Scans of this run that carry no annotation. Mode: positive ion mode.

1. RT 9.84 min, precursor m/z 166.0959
{"masses": [79.0541,83.0577,104.0569,120.0797,122.0965,122.9577,123.0941,124.0898,125.0656,125.0849,149.0828,166.0931], "heights": [0.063,0.070,0.056,0.811,0.066,0.063,0.080,0.262,0.115,0.045,0.094,1.000]}

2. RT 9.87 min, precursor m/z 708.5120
{"masses": [251.0518,327.0790,328.0811,383.1404,439.2036,440.2076,495.2647,496.2722,497.2706,551.3298,552.3342,607.3894,608.3939,663.4540,664.4572,665.4606,706.4803,708.5141], "heights": [0.045,0.155,0.028,0.081,0.217,0.068,0.397,0.094,0.024,0.121,0.030,0.299,0.108,1.000,0.425,0.094,0.032,0.100]}

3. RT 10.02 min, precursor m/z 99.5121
{"masses": [74.9368,78.9989,87.0040,88.0045,89.0026,96.0095,97.0092,98.0066], "heights": [0.033,0.055,0.066,0.313,0.069,0.101,1.000,0.238]}

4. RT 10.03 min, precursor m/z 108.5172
{"masses": [77.9956,86.0075,87.0040,87.0878,88.0043,95.0119,96.0087,97.0092,98.0144,104.0403,105.0143,106.0146], "heights": [0.034,0.072,0.981,0.020,0.066,0.136,1.000,0.170,0.044,0.022,0.072,0.132]}

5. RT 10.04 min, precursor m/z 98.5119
{"masses": [77.9994,86.0047,87.0037,88.0050,88.0229,89.0014,90.9451,95.0111,95.9813,96.0091,97.0091], "heights": [0.075,0.028,0.812,0.098,0.037,0.026,0.060,0.049,0.029,1.000,0.242]}

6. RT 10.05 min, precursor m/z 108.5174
{"masses": [78.0008,86.0074,87.0043,95.0120,95.0315,96.0091,99.9483,105.0151,106.0132], "heights": [0.076,0.027,1.000,0.081,0.049,0.835,0.050,0.123,0.049]}

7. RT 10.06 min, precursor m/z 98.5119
{"masses": [77.9980,86.0059,87.0039,87.0789,88.0031,88.0237,90.9500,96.0094,97.0098], "heights": [0.059,0.088,0.746,0.024,0.059,0.023,0.025,1.000,0.219]}

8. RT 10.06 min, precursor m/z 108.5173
{"masses": [77.9991,86.0071,87.0038,88.0282,90.9450,95.0115,96.0091,99.9479,105.0157], "heights": [0.051,0.039,1.000,0.021,0.030,0.135,0.978,0.058,0.157]}

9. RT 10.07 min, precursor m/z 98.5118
{"masses": [77.9966,86.0066,87.0041,88.0021,90.9477,95.0140,96.0090,97.0090], "heights": [0.027,0.055,0.764,0.028,0.029,0.043,1.000,0.085]}

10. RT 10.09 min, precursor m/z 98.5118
{"masses": [77.9960,86.0088,87.0038,88.0270,90.9484,95.0113,96.0088,97.0090], "heights": [0.047,0.033,0.949,0.026,0.045,0.089,1.000,0.120]}

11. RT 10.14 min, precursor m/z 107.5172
{"masses": [79.0478,86.0073,87.0039,88.9338,88.9537,90.9422,93.0178,95.0106,96.0098,105.0156], "heights": [0.098,0.625,1.000,0.069,0.087,0.065,0.087,0.415,0.786,0.105]}

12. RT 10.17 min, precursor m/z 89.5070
{"masses": [77.9985,86.0068,87.0040], "heights": [0.040,0.023,1.000]}

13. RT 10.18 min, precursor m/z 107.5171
{"masses": [78.0012,86.0060,87.0044,90.9394,95.0122,96.0087,98.0163,99.0102,104.0138], "heights": [0.093,0.882,1.000,0.054,0.522,0.499,0.141,0.077,0.059]}

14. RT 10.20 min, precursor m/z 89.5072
{"masses": [77.9974,86.0067,87.0040], "heights": [0.035,0.028,1.000]}

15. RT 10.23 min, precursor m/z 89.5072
{"masses": [77.9996,87.0041], "heights": [0.051,1.000]}

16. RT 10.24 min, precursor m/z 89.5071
{"masses": [77.9997,86.0058,87.0040], "heights": [0.029,0.069,1.000]}

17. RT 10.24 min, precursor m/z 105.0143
{"masses": [79.0528], "heights": [1.000]}

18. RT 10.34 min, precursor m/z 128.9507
{"masses": [78.9970,87.0303,88.9497,90.9495,96.9287,97.0109,106.9917,107.9498,111.9611,117.0235,118.9350,128.9471], "heights": [0.160,0.287,0.372,0.542,0.234,0.117,0.117,0.277,0.223,0.287,0.192,1.000]}

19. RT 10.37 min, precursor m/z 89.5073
{"masses": [74.9935,77.9977,86.0066,87.0039], "heights": [0.029,0.047,0.048,1.000]}

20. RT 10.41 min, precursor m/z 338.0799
{"masses": [153.0651,167.1143,195.1242,221.8645,226.9982,233.0261,255.0213,269.0372,271.0297,271.0712,272.0815,285.0918,297.0616,303.0775,314.0573,315.0643,316.0591,331.1187], "heights": [0.116,0.123,0.103,0.116,0.140,0.103,0.106,0.120,0.123,0.166,0.120,0.110,0.113,0.110,0.140,1.000,0.196,0.116]}

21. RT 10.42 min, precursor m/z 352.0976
{"masses": [84.9604,109.9215,155.9943,168.1388,181.9664,185.9907,215.7804,223.9855,239.0298,245.0225,250.0083,253.8413,281.0669,281.9941,285.0880,301.0968,329.0782,330.0863], "heights": [0.124,0.091,0.097,0.091,0.094,0.171,0.107,0.124,0.124,0.114,0.107,0.121,0.094,0.104,0.225,0.101,1.000,0.174]}

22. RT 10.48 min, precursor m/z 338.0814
{"masses": [84.9563,136.9308,153.0702,161.0873,185.9859,186.9268,215.0394,228.9592,258.0051,267.0498,269.0549,269.0884,271.0798,303.1186,315.0613,316.0584,331.1206,332.8711], "heights": [0.204,0.133,0.156,0.191,0.147,0.147,0.138,0.124,0.129,0.169,0.120,0.138,0.231,0.160,1.000,0.156,0.284,0.138]}

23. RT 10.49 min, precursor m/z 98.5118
{"masses": [77.9951,86.0027,87.0042,87.0372,87.0949,88.0055,95.0106,96.0076], "heights": [0.109,0.071,0.961,0.036,0.075,0.066,0.054,1.000]}

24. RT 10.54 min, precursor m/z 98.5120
{"masses": [86.0074,86.9733,87.0046,87.1177,95.0112,95.0310,95.9860,96.0082,97.0086], "heights": [0.040,0.094,1.000,0.043,0.090,0.054,0.078,0.594,0.229]}

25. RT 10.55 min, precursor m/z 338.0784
{"masses": [84.0243,108.0431,152.1072,167.0969,180.0083,240.9905,266.8491,271.0672,285.0461,287.0701,287.1184,296.0392,301.9457,313.0716,315.0662,319.8008,331.1272,332.1183], "heights": [0.095,0.111,0.103,0.095,0.095,0.103,0.119,0.242,0.147,0.099,0.095,0.135,0.131,0.095,1.000,0.107,0.115,0.107]}

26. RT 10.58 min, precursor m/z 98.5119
{"masses": [87.0046,96.0091,97.0079], "heights": [0.526,1.000,0.131]}

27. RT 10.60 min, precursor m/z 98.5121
{"masses": [77.9992,81.9194,87.0044,87.0291,88.0042,88.0235,88.9417,90.9454,95.0112,96.0096,97.0118], "heights": [0.048,0.046,0.982,0.039,0.037,0.045,0.033,0.096,0.121,1.000,0.081]}

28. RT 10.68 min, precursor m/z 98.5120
{"masses": [77.9996,86.0074,87.0040,89.9395,90.9471,95.0110,96.0087], "heights": [0.076,0.063,0.327,0.043,0.079,0.119,1.000]}

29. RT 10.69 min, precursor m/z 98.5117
{"masses": [78.0064,87.0047,87.0647,87.1000,94.9980,96.0090,97.0080], "heights": [0.069,1.000,0.174,0.032,0.082,0.359,0.071]}

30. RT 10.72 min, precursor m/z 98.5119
{"masses": [77.9866,87.0026,87.0492,88.9439,95.9815,96.0091], "heights": [0.132,0.703,0.054,0.112,0.103,1.000]}

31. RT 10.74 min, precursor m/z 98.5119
{"masses": [86.0056,87.0042,90.9459,95.0129,96.0098], "heights": [0.065,1.000,0.048,0.099,0.150]}

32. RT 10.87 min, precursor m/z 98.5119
{"masses": [87.0041,88.9568,96.0104], "heights": [1.000,0.099,0.426]}

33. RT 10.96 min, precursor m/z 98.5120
{"masses": [81.9981,87.0041,96.0086], "heights": [0.131,1.000,0.629]}

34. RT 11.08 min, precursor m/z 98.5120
{"masses": [87.0031,89.9402,90.8684,95.0103,96.0095,96.0809], "heights": [1.000,0.087,0.095,0.240,0.931,0.124]}

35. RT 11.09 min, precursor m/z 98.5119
{"masses": [86.0092,87.0041,96.0102], "heights": [0.097,1.000,0.202]}

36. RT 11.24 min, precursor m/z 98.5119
{"masses": [77.9918,87.0039,87.1186,96.0086], "heights": [0.066,0.570,0.086,1.000]}

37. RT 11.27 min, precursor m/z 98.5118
{"masses": [77.9987,87.0032,90.9461,96.0104], "heights": [0.091,0.492,0.155,1.000]}

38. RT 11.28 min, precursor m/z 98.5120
{"masses": [86.0001,87.0040,88.0029,88.0230,90.9475,96.0098], "heights": [0.102,1.000,0.086,0.086,0.060,0.917]}

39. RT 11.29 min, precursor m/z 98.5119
{"masses": [87.0028,87.0984,88.0031,89.9406,96.0095,97.0118], "heights": [1.000,0.126,0.131,0.171,0.899,0.206]}

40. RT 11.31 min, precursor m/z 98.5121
{"masses": [77.9986,86.0087,87.0047,89.9977,96.0096,96.1087], "heights": [0.131,0.104,0.708,0.135,1.000,0.127]}

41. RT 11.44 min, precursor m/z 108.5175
{"masses": [77.9999,87.0047,89.1232,90.8975,95.0098,96.0093,98.0124,99.0139,104.0159,105.0116], "heights": [0.121,0.825,0.075,0.042,0.108,1.000,0.027,0.141,0.056,0.112]}

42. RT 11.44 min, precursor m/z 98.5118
{"masses": [77.9992,87.0030,96.0080,97.0091], "heights": [0.087,0.416,1.000,0.252]}

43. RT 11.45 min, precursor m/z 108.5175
{"masses": [77.9997,86.0031,87.0038,95.0126,96.0099,97.0124,99.9028,105.0153,106.0103], "heights": [0.185,0.194,1.000,0.064,0.868,0.144,0.053,0.224,0.062]}

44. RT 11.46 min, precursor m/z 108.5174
{"masses": [85.0113,86.0063,87.0038,88.0055,95.0121,96.0095,96.0752,97.0288,104.0149,105.0119], "heights": [0.055,0.123,1.000,0.119,0.049,0.727,0.025,0.079,0.021,0.158]}

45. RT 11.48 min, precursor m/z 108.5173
{"masses": [77.9957,79.0179,86.0036,87.0033,88.0052,89.9069,90.9033,90.9507,96.0087,98.0146,98.9418,105.0088,106.0146], "heights": [0.091,0.046,0.196,0.742,0.053,0.060,0.057,0.044,1.000,0.071,0.046,0.049,0.099]}

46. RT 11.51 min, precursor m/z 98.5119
{"masses": [77.9991,87.0036,87.9958,89.0012,90.9310,90.9479,96.0080,97.0098], "heights": [0.122,1.000,0.090,0.067,0.070,0.061,0.407,0.151]}

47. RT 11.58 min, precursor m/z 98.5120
{"masses": [87.0047,90.9382,96.0098,97.0112], "heights": [0.893,0.078,1.000,0.157]}

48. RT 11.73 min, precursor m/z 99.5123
{"masses": [88.0044,96.0111,97.0087,98.0079], "heights": [0.279,0.219,1.000,0.093]}

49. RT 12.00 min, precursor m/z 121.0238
{"masses": [80.9303,93.9592,97.0082,103.0530,105.0707,106.0663,114.9757], "heights": [0.058,0.139,0.170,0.085,1.000,0.121,0.081]}

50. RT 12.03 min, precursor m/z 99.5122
{"masses": [74.9368,88.0058,97.0094,98.0028], "heights": [0.046,0.175,1.000,0.090]}

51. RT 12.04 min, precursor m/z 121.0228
{"masses": [93.9579,96.9404,97.0084,100.0114,105.0677,110.9079,111.0164], "heights": [0.057,0.111,0.069,0.052,1.000,0.047,0.054]}

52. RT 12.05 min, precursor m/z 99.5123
{"masses": [88.0050,89.0011,92.9501,96.0123,97.0106,97.9930], "heights": [0.299,0.023,0.045,0.090,1.000,0.043]}

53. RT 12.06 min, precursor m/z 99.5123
{"masses": [78.9976,87.9999,92.9463,97.0097,98.0065], "heights": [0.105,0.113,0.027,1.000,0.200]}

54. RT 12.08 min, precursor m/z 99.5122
{"masses": [74.9393,78.9972,88.0043,96.0089,97.0090,98.0052], "heights": [0.060,0.074,0.417,0.244,1.000,0.247]}

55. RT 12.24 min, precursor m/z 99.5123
{"masses": [88.0034,89.0035,96.0111,96.9468,97.0084], "heights": [0.303,0.250,0.776,0.237,1.000]}

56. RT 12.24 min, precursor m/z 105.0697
{"masses": [79.0523,86.9398,105.0677], "heights": [0.142,0.069,1.000]}

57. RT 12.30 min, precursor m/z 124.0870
{"masses": [79.0180,83.0593,84.9531,85.0574,105.0227,106.0710,107.9523,115.9633,124.0882], "heights": [0.097,0.078,0.053,0.056,0.088,0.231,0.062,0.147,1.000]}

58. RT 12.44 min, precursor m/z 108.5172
{"masses": [77.9992,86.0063,87.0051,88.0193,96.0089,96.8953,100.0189,105.0146,106.0144], "heights": [0.151,0.151,0.713,0.063,1.000,0.083,0.102,0.117,0.165]}

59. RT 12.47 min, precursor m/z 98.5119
{"masses": [86.9467,87.0033,88.0058,90.0975,90.9467,93.0088,95.0146,95.9891,96.0091,97.0088], "heights": [0.042,0.880,0.051,0.089,0.129,0.078,0.060,0.129,1.000,0.058]}

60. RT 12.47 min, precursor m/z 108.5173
{"masses": [78.0002,82.9948,85.0150,86.0071,87.0035,90.9044,95.0100,96.0087,97.0103,97.9491,99.0112,105.0144], "heights": [0.045,0.156,0.125,0.230,0.978,0.102,0.112,1.000,0.077,0.045,0.166,0.246]}

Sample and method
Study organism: Escherichia coli
Instrument: maXis 4G
Preparation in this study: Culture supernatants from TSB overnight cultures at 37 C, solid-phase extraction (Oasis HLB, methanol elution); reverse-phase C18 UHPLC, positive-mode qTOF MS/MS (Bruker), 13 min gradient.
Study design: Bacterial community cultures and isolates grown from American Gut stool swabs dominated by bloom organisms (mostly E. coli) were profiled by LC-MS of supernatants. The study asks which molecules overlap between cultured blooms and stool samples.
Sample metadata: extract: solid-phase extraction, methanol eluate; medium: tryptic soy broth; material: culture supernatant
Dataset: AMG Bloom Attack
